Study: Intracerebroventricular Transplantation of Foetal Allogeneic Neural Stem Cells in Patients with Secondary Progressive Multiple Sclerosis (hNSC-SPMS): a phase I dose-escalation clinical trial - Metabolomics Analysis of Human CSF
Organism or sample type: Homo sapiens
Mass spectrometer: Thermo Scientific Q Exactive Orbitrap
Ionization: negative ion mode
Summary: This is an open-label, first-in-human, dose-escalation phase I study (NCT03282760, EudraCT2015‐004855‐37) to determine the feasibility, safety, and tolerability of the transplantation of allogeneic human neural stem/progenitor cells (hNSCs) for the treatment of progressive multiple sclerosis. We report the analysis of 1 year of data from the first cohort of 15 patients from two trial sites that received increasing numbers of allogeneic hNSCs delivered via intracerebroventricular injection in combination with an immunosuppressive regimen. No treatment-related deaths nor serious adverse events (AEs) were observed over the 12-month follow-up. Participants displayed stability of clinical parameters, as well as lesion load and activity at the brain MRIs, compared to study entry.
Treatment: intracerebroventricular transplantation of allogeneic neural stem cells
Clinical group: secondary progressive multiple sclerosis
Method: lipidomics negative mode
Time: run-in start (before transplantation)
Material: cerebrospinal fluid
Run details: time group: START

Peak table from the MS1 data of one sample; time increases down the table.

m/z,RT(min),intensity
198.124,1.53,2.2e4
209.093,1.53,1.9e4
245.151,1.53,1.8e4
156.056,1.53,1.1e4
150.074,1.53,8.2e3
211.133,1.54,3.4e4
182.118,1.54,1.6e4
429.301,1.54,1.5e4
151.060,1.54,1.4e4
164.082,1.55,6.9e4
223.108,1.55,2.0e4
252.135,1.55,1.6e4
478.253,1.55,1.5e4
179.070,1.55,1.3e4
212.140,1.55,1.2e4
251.151,1.55,1.2e4
163.060,1.55,1.2e4
282.146,1.55,1.0e4
144.102,1.55,1.7e4
292.167,1.55,1.6e4
254.151,1.55,1.3e4
374.992,1.55,1.1e4
286.203,1.55,1.1e4
184.108,1.55,1.0e4
149.060,1.55,9.5e3
220.156,1.55,7.6e3
150.066,1.56,8.0e4
173.117,1.56,1.6e4
301.167,1.56,1.4e4
168.077,1.56,1.3e4
173.081,1.56,1.3e4
282.183,1.56,1.2e4
497.167,1.56,1.1e4
271.166,1.56,9.7e3
142.050,1.56,9.0e3
524.113,1.56,7.8e3
278.151,1.56,1.2e4
231.090,1.56,1.1e4
167.118,1.56,1.0e4
272.141,1.56,9.4e3
360.047,1.57,1.8e4
333.138,1.57,1.5e4
226.108,1.57,1.1e4
217.075,1.57,1.1e4
285.027,1.57,1.0e4
283.192,1.57,9.1e3
253.120,1.57,9.0e3
226.007,1.58,5.9e4
227.004,1.58,4.1e4
361.045,1.58,1.1e4
228.966,1.58,1.1e4
308.198,1.58,9.9e3
296.161,1.58,9.1e3
265.167,1.58,9.0e3
295.166,1.58,8.7e3
270.252,1.59,1.0e4
185.129,1.59,1.0e4
226.156,1.59,9.6e3
209.154,1.59,9.4e3
190.985,1.59,7.4e3
425.053,1.59,1.4e4
238.120,1.59,1.2e4
320.198,1.59,9.2e3
264.952,1.59,8.2e3
223.082,1.60,1.5e4
217.098,1.60,1.0e4
224.148,1.60,8.3e3
160.097,1.61,9.6e3
179.056,1.61,9.5e3
400.999,1.62,8.6e3
449.044,1.62,7.8e3
247.145,1.63,1.1e4
189.124,1.63,9.0e3
214.108,1.63,7.8e3
307.192,1.64,3.3e4
169.016,1.64,9.7e3
261.145,1.64,8.9e3
134.046,1.64,8.7e3
130.086,1.64,7.9e3
235.109,1.65,9.7e3
303.023,1.65,9.1e3
231.113,1.65,8.4e3
341.208,1.66,1.4e4
264.172,1.66,1.3e4
144.056,1.66,1.2e4
173.092,1.66,1.1e4
177.968,1.66,9.6e3
241.119,1.67,1.5e4
249.124,1.67,1.3e4
277.156,1.67,1.3e4
194.981,1.67,1.2e4
268.167,1.67,1.1e4
239.201,1.67,1.1e4
202.144,1.67,1.0e4
333.049,1.68,3.6e4
301.048,1.68,2.6e4
214.098,1.68,1.3e4
159.067,1.68,1.0e4
215.129,1.68,1.0e4
218.093,1.68,1.0e4
